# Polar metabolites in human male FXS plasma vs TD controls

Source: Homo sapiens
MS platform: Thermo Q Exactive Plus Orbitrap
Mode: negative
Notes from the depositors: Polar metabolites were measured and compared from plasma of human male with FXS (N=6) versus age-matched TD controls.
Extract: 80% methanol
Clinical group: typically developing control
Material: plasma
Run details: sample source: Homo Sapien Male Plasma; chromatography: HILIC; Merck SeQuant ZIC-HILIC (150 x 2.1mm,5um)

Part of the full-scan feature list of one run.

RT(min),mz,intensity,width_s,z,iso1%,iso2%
6.64,138.022,9.0e5,13,-,-,-
6.66,161.045,2.6e6,64,-,-,-
6.71,114.055,1.5e7,14,1,6,-
6.71,179.055,2.6e6,17,1,8,-
6.71,105.018,1.3e6,16,1,4,-
6.71,133.013,1.2e6,9,-,-,-
6.71,96.976,9.6e5,83,-,-,-
6.73,246.044,2.8e6,13,1,9,1
6.76,354.032,1.8e6,13,1,13,7
6.78,180.066,1.0e7,14,1,9,-
6.78,149.044,2.0e6,16,-,-,-
6.78,192.087,1.7e6,29,-,-,-
6.80,76.969,7.3e6,10,-,-,-
6.80,151.060,9.3e5,14,-,-,-
6.83,165.040,1.9e6,16,-,-,-
6.83,133.013,1.6e6,7,1,8,-
6.85,131.034,9.1e5,7,-,-,-
6.85,232.028,9.1e5,14,1,8,4
6.85,170.996,7.8e5,101,-,-,-
6.87,96.976,9.0e5,9,-,-,-
6.90,94.979,2.7e7,6,-,-,-
6.90,76.969,7.6e6,13,-,-,-
6.90,154.946,6.6e6,44,-,-,-
6.92,172.957,1.5e7,16,-,-,-
6.92,232.924,3.4e6,76,-,-,-
6.92,174.954,1.0e6,79,-,-,-
6.93,310.902,8.4e5,71,-,-,-
6.95,94.979,2.5e7,6,-,-,-
6.95,173.957,1.7e6,14,-,-,-
6.97,133.013,1.7e6,17,-,-,-
6.97,128.034,1.1e6,16,-,-,-
7.02,132.056,2.4e6,19,-,-,-
7.02,131.035,1.1e6,7,-,-,-
7.02,82.028,8.2e5,14,-,-,-
7.02,133.051,7.5e5,10,-,-,-
7.04,132.029,1.0e6,14,-,-,-
7.04,75.007,8.7e5,11,-,-,-
7.06,94.979,2.5e7,9,-,-,-
7.09,135.029,1.9e7,11,1,4,-
7.11,76.969,7.0e6,9,-,-,-
7.11,75.007,1.0e6,10,-,-,-
7.13,132.056,1.9e6,4,-,-,-
7.13,173.092,1.1e6,13,1,10,-
7.13,131.034,1.1e6,13,-,-,-
7.13,91.029,8.5e5,6,-,-,-
7.16,335.050,1.6e7,12,1,11,1
7.16,78.917,1.5e6,4,-,-,-
7.18,167.020,6.3e7,26,1,6,-
7.18,80.915,3.0e6,6,-,-,-
7.18,133.013,1.4e6,6,-,-,-
7.18,168.017,9.3e5,26,1,8,-
7.23,78.918,5.9e6,6,-,-,-
7.23,357.032,8.7e5,11,1,12,-
7.25,76.969,6.1e6,27,-,-,-
7.32,78.918,7.1e6,7,-,-,-
7.32,254.882,1.7e6,13,-,-,-
7.32,252.884,1.6e6,13,-,-,-
7.32,132.056,1.5e6,6,-,-,-
7.32,214.783,1.3e6,10,-,-,-
7.32,216.780,1.2e6,10,1,7,51
7.32,128.034,9.6e5,6,-,-,-
7.35,94.979,1.8e7,13,-,-,-
7.35,197.807,1.5e6,24,-,-,-
7.35,96.968,8.8e5,6,-,-,-
7.37,135.029,1.7e7,9,1,4,-
7.37,170.832,5.0e6,10,-,-,-
7.37,191.055,1.7e6,10,1,10,-
7.37,149.044,1.6e6,9,-,-,-
7.37,165.040,1.3e6,23,-,-,-
7.37,133.013,1.2e6,11,-,-,-
7.37,246.947,1.0e6,11,1,7,105
7.40,160.841,9.6e5,24,-,-,-
7.44,208.934,1.1e7,16,-,-,-
7.44,210.931,4.6e6,14,-,-,-
7.44,83.024,1.6e6,9,-,-,-
7.44,109.039,1.4e6,10,-,-,-
7.44,209.934,1.2e6,14,-,-,-
7.44,82.028,8.1e5,7,-,-,-
7.44,148.051,8.1e5,10,1,9,-
7.44,92.024,8.0e5,10,-,-,-
7.44,91.029,7.9e5,10,-,-,-
7.44,122.035,7.6e5,10,-,-,-
7.47,106.040,7.3e6,9,-,-,-
7.47,107.035,3.2e6,10,1,5,-
7.47,145.051,1.4e6,9,1,11,-
7.47,121.051,8.6e5,10,-,-,-
7.47,133.051,7.9e5,13,-,-,-
7.49,170.832,7.5e6,6,-,-,-
7.49,130.888,3.5e6,11,1,12,42
7.49,128.891,3.1e6,9,1,13,-
7.49,179.055,3.1e6,17,1,7,-
7.49,132.056,2.2e6,9,1,7,-
7.49,92.927,1.9e6,9,-,-,-
7.49,312.909,1.2e6,11,1,24,-
7.49,157.051,9.5e5,9,-,-,-
7.49,118.040,9.4e5,9,-,-,-
7.49,98.966,8.8e5,9,-,-,-
7.49,171.067,8.6e5,9,-,-,-
7.49,130.040,8.5e5,9,-,-,-
7.49,276.932,7.8e5,11,-,-,-
7.49,189.087,7.5e5,10,-,-,-
7.50,286.912,3.9e6,10,-,-,-
7.50,285.046,3.3e6,10,1,7,2
7.50,330.919,1.2e6,11,1,27,45
7.50,258.921,1.2e6,11,-,-,-
7.50,284.049,8.3e5,10,-,-,-
7.51,217.048,2.2e7,11,1,7,34
7.51,232.924,4.8e6,10,-,-,-
7.51,181.071,4.4e6,14,1,7,4
7.51,94.924,1.5e6,13,-,-,-
7.51,406.903,1.2e6,10,1,21,13
7.51,192.087,8.1e5,17,-,-,-
7.52,288.909,1.8e6,10,-,-,-
7.54,96.968,2.6e6,14,-,-,-
7.56,128.034,2.8e6,19,-,-,-
7.56,117.018,2.4e6,17,1,6,-
7.59,133.013,1.8e6,9,-,-,-
7.59,162.838,8.9e5,23,-,-,-
7.61,170.832,2.3e7,7,1,5,-
7.61,203.067,1.1e6,7,-,-,-
7.61,96.976,7.8e5,10,-,-,-
7.61,133.051,7.4e5,7,-,-,-
7.63,106.040,7.0e6,7,1,7,-
7.63,134.046,5.2e6,53,-,-,-
7.63,107.035,3.8e6,7,-,-,-
7.63,109.039,1.5e6,17,-,-,-
7.63,195.810,1.1e6,24,-,-,-
7.63,75.007,1.0e6,41,-,-,-
7.63,121.051,8.8e5,7,-,-,-
7.63,171.067,8.7e5,7,-,-,-
7.63,91.029,8.6e5,7,-,-,-
7.63,148.051,8.5e5,9,-,-,-
7.63,118.040,8.5e5,6,-,-,-
7.63,130.040,8.4e5,6,-,-,-
7.63,122.035,7.7e5,6,-,-,-
7.63,157.051,7.4e5,6,-,-,-
7.66,94.979,2.2e7,13,-,-,-
7.66,172.830,1.8e7,11,1,7,35
7.66,168.835,1.5e7,13,-,-,-
7.66,176.825,1.9e6,13,-,-,-
7.68,171.833,1.2e6,6,-,-,-
7.73,215.032,4.0e7,24,1,7,34
7.73,76.969,6.4e6,6,-,-,-
7.73,293.010,1.4e6,10,1,8,37
7.73,87.007,8.4e5,11,-,-,-
7.75,113.023,3.3e6,9,-,-,-
7.75,96.976,8.9e5,6,-,-,-
7.82,118.050,8.3e6,13,1,4,-
7.82,298.114,2.0e6,11,1,11,-
7.82,87.007,9.1e5,6,-,-,-
7.85,74.023,8.5e5,18,-,-,-
7.87,94.979,2.9e7,10,-,-,-
7.87,161.045,5.8e6,21,-,-,-
7.87,95.979,1.5e6,38,-,-,-
7.87,143.034,1.2e6,16,-,-,-
7.87,334.126,8.0e5,14,-,-,-
7.90,154.061,4.1e7,10,1,7,1
7.90,88.039,4.7e6,6,-,-,-
7.90,165.039,3.7e6,13,1,6,-
7.90,172.957,2.2e6,14,-,-,-
7.90,160.081,1.7e6,14,-,-,-
7.90,125.023,1.5e6,29,-,-,-
7.92,87.007,9.8e5,7,-,-,-
7.92,93.044,8.7e5,14,-,-,-
7.94,76.969,7.8e6,7,-,-,-
7.94,96.976,1.0e6,10,-,-,-
7.97,94.979,3.0e7,9,-,-,-
7.97,145.051,1.4e6,21,-,-,-
7.97,154.946,1.1e6,36,-,-,-
7.97,130.050,7.9e5,13,-,-,-
7.99,89.023,5.8e6,21,-,-,-
7.99,124.006,2.0e6,4,-,-,-
8.04,179.055,4.9e6,20,1,8,-
8.04,547.169,1.2e6,12,1,22,5
8.04,119.034,1.1e6,27,-,-,-
8.04,75.007,9.0e5,7,-,-,-
8.04,367.105,1.8e7,13,1,14,3
8.06,94.979,2.8e7,9,-,-,-
8.06,161.045,7.9e6,17,1,7,1
8.06,113.023,7.3e6,24,1,7,-
8.06,134.046,5.8e6,33,-,-,-
8.06,366.109,4.3e6,14,-,-,-
8.06,101.023,4.2e6,24,1,5,-
8.06,71.012,4.1e6,21,1,5,-
8.06,85.028,2.3e6,26,-,-,-
8.06,143.034,2.1e6,13,1,7,-
8.06,192.087,2.0e6,30,1,10,-
8.06,307.115,2.0e6,11,1,10,2
8.06,125.023,1.7e6,54,-,-,-
8.06,361.008,1.5e6,15,1,12,7
8.06,237.124,9.6e5,36,1,13,-
8.06,187.072,8.6e5,11,-,-,-
8.11,131.034,1.7e6,44,1,7,-
8.13,195.050,8.3e6,16,1,6,2
8.13,313.113,1.4e6,10,-,-,-
8.16,325.125,5.5e6,11,1,13,-
8.16,79.956,1.3e6,9,-,-,-
8.18,145.061,9.5e7,13,1,5,1
8.18,124.006,5.4e7,14,1,2,5
8.18,94.979,3.6e7,13,-,-,-
